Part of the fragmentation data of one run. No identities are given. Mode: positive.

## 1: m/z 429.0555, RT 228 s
397.1754 73
325.1200 15
261.1200 20
221.1016 14
220.0955 100
218.0780 12
205.0763 21
192.0649 14
190.0819 12
190.0483 12
189.0779 21
187.0634 23
176.0727 18
174.0516 12
172.0358 11
160.0775 13
147.0677 15
108.0823 13

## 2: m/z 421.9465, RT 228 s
313.1984 8
296.8799 9
281.1013 7
262.0437 12
261.0414 13
260.0370 100
259.9584 7
241.1479 8
232.0529 12
232.0317 7
227.8489 9
188.0334 7
182.0452 7
181.0396 7
162.8481 7
152.1413 11
146.0714 7
107.0711 8

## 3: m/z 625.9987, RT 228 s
624.2956 14
491.7782 16
445.0693 18
444.0750 33
412.7878 21
311.9142 12
310.8991 16
284.0186 21
283.0166 25
282.0201 100
281.9662 12
281.1680 13
261.1631 15
220.9294 20
205.1306 33
179.9566 12
178.1218 15
112.0750 17

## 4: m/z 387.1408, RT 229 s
344.2192 9
207.1288 6
206.1375 14
205.1300 100
199.0012 4
192.0741 6
188.9818 4
178.1198 30
175.0759 12
168.1385 6
161.0556 5
152.1432 22
151.1273 4
150.1312 9
146.0714 5
145.0869 4
124.1128 6
98.0987 5

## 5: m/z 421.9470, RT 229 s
420.2371 8
402.2335 11
292.1153 11
262.0367 17
261.0368 7
260.0374 100
259.9904 8
257.1007 7
221.8741 7
188.0401 14
152.1471 9
142.0227 9
138.1291 9
125.1179 10
124.0282 10
124.0133 7
113.9113 10
107.9662 9

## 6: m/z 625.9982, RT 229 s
550.2540 22
526.2814 20
444.0720 23
370.8770 17
366.9816 18
332.9283 22
323.8112 17
310.1275 20
304.1492 22
285.0089 19
283.0149 18
282.0197 100
263.1417 22
208.1307 18
205.1324 20
184.1268 28
164.9169 30
139.1320 18

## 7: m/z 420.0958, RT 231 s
388.9062 24
332.0538 22
330.7423 28
261.0474 23
233.1032 25
224.1717 25
221.1100 26
207.1184 26
205.1297 23
205.0869 23
181.0450 28
171.1610 22
152.1420 100
149.0184 25
145.8358 34
137.0602 34
136.1295 25
133.0815 24

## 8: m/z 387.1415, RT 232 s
344.2197 6
206.1686 3
206.1348 14
205.1315 100
178.1192 20
175.0744 5
173.0584 3
170.1571 5
170.1229 2
168.1365 3
160.0524 3
153.1449 6
152.1431 35
150.1273 4
147.0819 2
145.0648 4
125.1247 2
124.1092 3

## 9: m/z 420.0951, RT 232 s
412.9903 32
402.2155 26
359.1962 25
312.0585 25
284.1820 30
213.0203 26
199.0301 25
178.1140 21
175.0751 32
170.1569 27
154.1494 24
153.1453 25
152.1460 100
137.0657 26
131.0779 20
124.1093 24
110.1032 25
107.0465 20

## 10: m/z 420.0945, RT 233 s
402.2318 26
286.1967 13
285.1959 11
284.1849 52
205.0810 12
203.0642 14
175.0753 14
173.0647 15
170.1551 33
152.1434 100
151.9802 9
150.1261 13
145.0631 22
138.0645 11
137.0600 37
122.0956 15
107.0510 15
98.0963 9

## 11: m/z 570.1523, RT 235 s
390.2130 13
389.2148 39
388.2111 100
350.8045 5
344.2225 6
268.0464 6
193.0698 5
191.0628 6
175.0717 8
170.1513 12
155.0999 6
154.1446 6
152.1462 24
151.1345 5
150.1276 5
150.1235 6
136.1134 5
121.0357 8

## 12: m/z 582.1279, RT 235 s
532.8090 61
508.9409 82
444.7678 100
422.8123 93
355.0782 53
341.8819 68
321.9027 63
239.1252 54
230.9875 54
223.0501 70
218.0374 81
201.9357 60
177.1169 70
172.9252 56
172.8886 75
133.0841 53
110.9068 88
102.0671 91

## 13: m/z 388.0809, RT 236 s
345.2281 3
344.2210 14
205.1309 13
191.0706 6
175.0756 11
170.1540 16
168.1388 4
160.0529 11
153.1474 10
152.1443 100
150.1282 16
147.0811 10
145.0649 8
136.1130 3
124.1126 10
117.0697 3
110.0974 3
98.0964 8

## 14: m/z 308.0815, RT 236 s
276.1552 49
220.0957 74
219.0970 43
218.0803 66
207.1052 44
203.0609 100
194.1026 53
191.0773 77
191.0608 43
188.0749 42
188.0433 51
178.0583 44
158.0410 48
148.0460 43
147.0829 87
135.0804 43
132.9922 54
118.0394 40

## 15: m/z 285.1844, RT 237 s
276.1083 21
268.1800 27
244.9337 21
240.0863 33
233.9065 41
217.0364 44
212.0979 17
209.9872 25
206.1318 39
205.1286 100
196.1237 30
185.0845 27
178.1156 60
139.1347 20
136.9437 14

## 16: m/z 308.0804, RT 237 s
290.1774 30
259.1341 48
236.1313 28
220.0958 100
217.0861 48
208.0994 29
206.0813 25
205.0784 54
203.0696 24
201.9752 27
193.0884 84
179.0715 61
175.0791 27
173.0622 29
163.0899 33
157.0641 27
147.0789 58
105.0715 29

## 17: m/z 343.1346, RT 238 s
295.2160 94
263.1873 65
249.8923 73
247.0687 73
245.1018 86
241.9308 82
214.9595 74
212.0948 84
186.9302 76
170.0560 63
167.0891 69
158.1160 98
143.0851 90
132.9623 94
131.0848 73
120.8934 92
116.9822 100
114.0942 86

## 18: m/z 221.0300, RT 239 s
213.1053 41
212.0938 100
200.0535 32
194.0845 44
193.9389 28
189.0859 25
187.0580 36
184.0568 26
172.0702 26
167.0221 42
153.0573 66
139.0460 71
134.9363 31
130.0409 40
127.0668 35
115.0165 37
100.9381 36
96.9942 68

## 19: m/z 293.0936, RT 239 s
257.1158 28
248.1157 50
236.9018 16
230.1081 55
213.0898 25
212.0962 100
211.9556 14
202.1250 16
195.0852 21
194.0835 49
184.1165 19
175.1026 18
158.0510 18
157.0590 14
156.9967 18
156.1375 25
144.0580 14
96.9942 16

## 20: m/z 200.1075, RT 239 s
156.9568 71
154.0530 82
152.9483 63
144.0771 69
143.0612 100
139.9550 43
131.9407 61
112.9300 94
101.9491 80

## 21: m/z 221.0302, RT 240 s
213.1047 18
212.0896 43
194.0922 45
194.0748 53
193.1222 48
189.0860 51
175.1121 49
171.0677 100
157.0541 32
153.0636 60
146.0716 73
139.0454 42
134.0132 48
131.0051 43
126.9906 51
115.0571 78
110.0406 22
101.9504 47

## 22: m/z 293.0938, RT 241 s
248.1108 22
245.0893 34
230.1032 63
212.0970 100
208.1396 22
198.0711 26
194.0808 22
193.1166 59
193.0751 20
192.1167 26
177.0876 29
175.0726 21
157.0541 22
155.0378 24
139.0430 21
129.0737 21
121.0203 21
110.9759 21

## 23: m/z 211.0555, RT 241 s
207.0785 18
194.1136 42
175.0594 26
175.0331 38
171.0692 49
146.9992 100
132.9026 34
129.9888 43
122.9481 40
103.0082 14

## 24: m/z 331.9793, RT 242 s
330.0767 56
317.0663 89
316.0717 44
304.1017 63
302.0851 38
289.0710 43
286.0926 41
278.0969 41
276.0966 41
275.0848 58
274.0880 100
274.0427 41
253.9644 42
247.1011 40
245.0989 38
226.9550 38
218.0975 77
127.0558 44

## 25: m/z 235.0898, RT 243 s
213.9193 25
159.1540 25
159.1184 49
149.0941 29
144.0511 23
143.0816 46
142.0754 26
137.0941 24
133.1094 28
129.0716 100
126.1020 24
125.0993 49
118.0763 27
116.0564 23
109.1012 23
105.0715 25
104.0655 24
97.0650 31

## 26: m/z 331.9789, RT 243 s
330.2366 26
317.0723 23
316.0518 27
289.0729 24
288.0587 33
275.1642 23
275.0892 46
274.0850 100
273.1309 22
261.0767 25
258.0438 31
248.1048 30
247.1015 27
230.0570 29
191.0124 24
189.0806 31
161.2044 21
130.9985 26

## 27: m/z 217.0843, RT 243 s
183.1241 42
172.1202 48
155.0901 47
155.0728 42
146.0719 43
145.1041 72
142.0761 51
141.0690 41
129.0727 100
128.0584 42
127.8535 49
119.0850 51
118.0893 40
116.0693 55
115.0552 87
107.0858 49
106.0708 48
105.0748 44

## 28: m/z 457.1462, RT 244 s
398.4357 23
351.7112 28
301.1793 29
293.8946 24
276.1687 25
275.1642 21
264.8920 26
233.0248 26
207.1333 29
206.1378 24
205.1309 100
201.1815 31
188.0614 29
181.0160 25
178.1186 79
174.0473 29
162.0672 29
101.9486 28

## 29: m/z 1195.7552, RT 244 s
945.0231 40
944.9774 79
944.3887 38
944.0045 74
943.9895 51
877.4829 35
848.0554 31
838.3117 32
730.9133 40
646.7543 34
599.9489 31
584.7972 44
427.1001 37
413.1611 33
276.1660 32
275.1607 100
213.8931 32
112.0856 44

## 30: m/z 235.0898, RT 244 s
171.1161 42
159.1184 47
157.1003 38
156.0984 40
144.0919 61
143.0847 48
142.0779 57
141.0672 53
133.1008 51
131.0831 67
129.0718 98
128.0641 34
126.0993 40
125.0955 100
119.0848 46
109.0990 51
105.0707 38
95.1004 43

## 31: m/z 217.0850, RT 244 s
173.1084 37
167.0917 40
158.0935 37
156.0921 36
155.0855 36
142.0780 73
141.0722 93
133.1036 36
130.0842 67
128.0614 100
121.0598 36
117.0726 35
115.0580 43
115.0379 40
105.9006 40
105.8842 40
105.0702 64
103.0556 43

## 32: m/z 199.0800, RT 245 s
174.9673 51
172.0860 37
170.9652 33
158.9580 8
157.9734 32
157.0966 40
156.9691 47
153.0675 48
152.9583 33
142.0744 100
141.1420 18
141.0696 77
140.9505 46
131.0188 27
129.9752 36
129.0693 32
101.9505 33

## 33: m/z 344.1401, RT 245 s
342.2462 84
326.1007 70
325.0593 58
256.8395 89
241.0401 58
240.0955 70
237.1563 68
237.0154 58
234.1896 86
230.1354 84
227.2218 63
205.1071 61
177.0400 81
169.0966 63
156.0929 100
143.9984 70
141.0687 86
105.0728 81

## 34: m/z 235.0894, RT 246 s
169.0979 43
161.0958 36
159.1179 76
159.0767 36
157.0983 70
156.0949 35
147.1296 40
145.1004 61
144.0936 44
142.0751 41
141.0677 36
133.1026 49
131.0856 41
129.0695 66
128.0636 69
125.0967 100
119.0861 54
105.0707 58

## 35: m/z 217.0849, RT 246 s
174.9700 41
161.0976 46
159.1187 98
158.1136 43
152.0686 41
143.0925 41
142.9923 46
142.0752 54
141.0691 90
131.0462 41
128.0602 100
119.0536 42
117.0671 70
110.0950 46
106.0748 42
105.0706 52
103.0264 42
97.0688 49

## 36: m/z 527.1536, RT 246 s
467.3822 3
360.1554 3
310.1422 6
291.1235 6
277.1722 11
276.1650 30
275.1611 100
251.9511 3
247.0250 3
237.0369 4
231.9867 4
217.0833 3
211.1713 3
209.7911 3
157.8959 4
122.0692 3
103.0749 3
101.1342 3

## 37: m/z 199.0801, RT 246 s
174.9674 41
171.0772 42
167.0840 47
158.1011 44
157.1002 41
155.0894 57
153.9495 47
142.0772 60
141.0711 77
141.0498 52
131.0325 40
129.0828 56
128.0641 100
127.0378 42
121.0073 46
120.9525 41
116.0649 52
101.9565 43

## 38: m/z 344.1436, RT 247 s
326.2339 38
315.0156 88
286.2069 54
278.2063 56
194.0804 90
177.9761 32
138.9586 92
129.0692 100

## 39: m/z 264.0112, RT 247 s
248.9560 69
240.0496 84
205.1246 65
199.9751 96
198.9604 73
187.0503 65
178.1357 55
159.9334 100
154.9886 47
154.0806 15
152.9536 93
151.0104 95
120.9790 84
111.1208 84

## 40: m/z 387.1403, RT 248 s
305.0985 39
286.0793 40
283.1581 39
271.9777 42
244.9184 28
228.9144 56
205.1314 100
202.0293 38
178.1265 38
178.1091 44
177.0482 31
175.1440 52
161.0478 52
158.9909 35
152.1404 66
140.9224 40
139.0058 31
96.9925 33

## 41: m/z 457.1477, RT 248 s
439.3410 37
437.1786 39
384.8166 34
332.8169 27
285.1775 37
279.9289 26
278.8410 28
277.9179 31
276.1622 28
215.0591 30
206.1420 64
205.1281 100
178.1238 30
171.1607 48
153.1531 37
152.1388 36
141.0027 27
131.0828 35

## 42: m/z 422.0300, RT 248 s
348.1447 36
275.1630 23
226.0312 24
222.1358 22
197.0365 24
181.0428 30
171.1555 22
170.1584 22
159.0386 24
153.1469 37
152.1439 100
146.0695 22
145.0610 32
126.0126 25
124.1119 26
99.0952 23
98.0959 23
97.0827 22

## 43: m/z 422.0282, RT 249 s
378.1859 24
247.3129 15
183.0368 14
181.0403 23
180.0317 15
179.0291 23
170.1557 43
168.1385 16
167.1355 13
155.0316 15
153.1454 26
152.1911 13
152.1441 100
150.1262 52
146.0723 33
137.1223 15
124.1088 22
98.0996 23

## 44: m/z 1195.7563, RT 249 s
960.8872 30
949.0172 30
943.9855 34
871.1027 28
827.9818 28
749.7791 34
733.1794 33
718.8026 29
707.7943 27
707.2172 34
662.0322 30
276.1591 49
275.1590 100
274.8965 31
205.1927 27
129.9889 34
125.0892 33
107.9649 30

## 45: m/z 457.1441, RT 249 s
455.2253 35
454.1819 30
359.2682 26
339.1714 35
334.8783 26
328.8922 30
320.8925 26
284.2204 31
284.1913 27
284.1714 46
241.0463 30
205.1363 40
171.0242 29
160.8203 28
152.1416 100
149.0210 33
107.0528 34
99.0990 36

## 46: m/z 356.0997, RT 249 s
280.8116 26
271.1705 28
267.1412 31
266.1339 54
232.9152 34
211.0788 27
189.0947 66
167.0994 29
163.0745 27
161.1335 26
159.0811 63
158.0762 47
157.8134 29
151.0728 38
144.0576 31
135.0782 35
122.0688 27
121.0668 100

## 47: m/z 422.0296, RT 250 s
380.1790 7
378.1824 11
253.0290 4
225.0281 5
214.1460 5
183.0371 6
182.0388 5
181.0411 15
179.0245 8
170.1528 18
168.1387 8
153.1477 12
152.1429 100
150.1274 18
134.0933 4
124.1126 20
110.0959 5
98.0969 7

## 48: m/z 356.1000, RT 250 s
297.1476 12
282.1171 27
266.1330 17
239.1064 12
221.0924 15
208.0936 13
207.0699 12
189.0914 16
174.0651 18
159.0795 27
159.0432 16
158.0731 27
151.0767 30
144.0541 19
135.0797 14
122.0714 13
121.0642 100
113.0252 14

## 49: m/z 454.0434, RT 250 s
436.1852 26
327.0789 27
284.1870 57
224.1778 23
224.1540 22
193.0751 24
178.1114 25
171.0172 43
170.1550 24
157.9908 22
152.1455 100
150.1287 27
141.0097 39
137.1206 23
136.1180 29
126.1531 23
122.0955 22
110.0991 22

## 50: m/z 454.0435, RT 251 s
439.1857 18
330.7968 24
307.1454 27
285.1806 24
284.1956 18
281.1083 21
267.0337 24
251.1428 26
250.8747 22
241.0338 19
205.1241 28
183.0376 34
171.0224 21
170.1515 23
153.1507 30
152.1422 100
150.1333 57
141.0095 28

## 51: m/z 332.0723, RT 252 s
318.0712 10
315.1849 10
315.0684 16
304.0924 11
274.0869 10
234.9424 9
220.9090 12
215.1257 13
207.0441 9
201.8790 12
199.9269 15
194.9380 13
163.0617 9
162.0552 100
144.0427 15
134.8230 13
116.0476 11
108.1448 20

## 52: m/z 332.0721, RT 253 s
330.0734 11
272.7458 8
233.0731 9
218.0952 13
174.8883 7
164.9427 9
164.0595 8
163.0564 11
162.0551 100
157.0691 9
150.9686 8
146.0548 8
144.0474 12
135.1075 10
130.9960 9
107.9672 9
105.0666 9
101.1282 13

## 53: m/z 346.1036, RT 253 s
344.2520 13
330.8947 12
287.2144 14
286.1957 28
260.0294 13
232.1382 20
231.1373 17
230.1386 100
224.9026 17
198.8786 13
189.1326 13
178.8826 19
175.0778 13
174.0725 30
132.0779 17
118.1215 20
116.0734 12
102.0547 13

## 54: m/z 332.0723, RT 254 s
317.0711 7
316.2530 7
248.1105 8
247.1375 8
246.1029 8
233.0882 7
178.9544 8
162.0552 100
161.1940 7
156.8596 7
145.0463 8
144.0435 8
143.9888 8
143.1541 8
120.0436 7
116.0541 10
111.9298 9
95.0906 9

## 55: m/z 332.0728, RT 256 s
317.0570 13
304.0977 13
304.0491 11
282.8865 14
184.9409 18
183.8950 18
164.0672 19
163.0594 22
162.0538 100
153.1233 14
152.1058 16
144.0415 46
140.0682 13
139.0759 20
121.0488 16
110.0957 18
108.0642 22
99.9886 13

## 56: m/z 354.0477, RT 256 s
300.0540 41
267.0970 84
266.1792 44
266.1239 68
251.1051 45
233.1035 40
233.0671 44
223.0738 43
208.0995 51
196.1181 48
190.0808 47
174.0642 42
160.0735 40
159.0459 41
151.0933 40
143.0875 48
121.0645 100
102.0067 45

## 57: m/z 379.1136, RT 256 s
351.8004 84
346.0195 56
338.1202 59
337.2096 64
330.9201 59
326.8560 95
303.1960 73
283.9553 69
276.1055 92
267.7271 66
242.9193 81
238.9250 58
227.1048 64
218.0229 58
209.9987 56
206.8753 62
164.9223 64
135.0451 100

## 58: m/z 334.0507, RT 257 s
317.0711 5
304.0976 7
278.0899 6
261.0767 5
230.9419 5
198.9207 6
197.9731 5
183.9057 5
165.0547 10
162.0539 7
153.1060 9
152.1073 25
139.0775 19
125.0580 10
124.0518 5
111.0964 8
110.0973 100
108.0621 5

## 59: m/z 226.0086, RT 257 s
204.0311 45
196.9998 38
188.0311 38
183.0624 71
168.0862 51
167.0729 100
166.0667 40
162.9702 41
161.0298 56
155.0737 72
154.0631 38
153.9840 38
152.0636 45
147.0185 41
136.9692 39
135.0476 40
110.0949 59
101.9545 54

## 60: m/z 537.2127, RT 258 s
459.2339 34
426.8856 31
407.2110 36
365.1239 31
361.1307 41
356.1480 100
342.0142 31
273.9370 39
260.9866 31
246.9686 29
243.2979 36
215.0295 41
205.1294 58
194.1050 39
190.9571 35
180.9809 29
178.1234 41
151.0884 41

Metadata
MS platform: maXis
This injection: method: Bruker maXis qTOF, C18, positive ESI, data-dependent MS/MS; extract: methanol; material: 2-(2-Methoxy-phenyl)-5-oxo-tetrahydro-furan-3-carboyl-lupinine; run type: standard
Data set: Pretwick Phytochemical Library (NIH)
MassIVE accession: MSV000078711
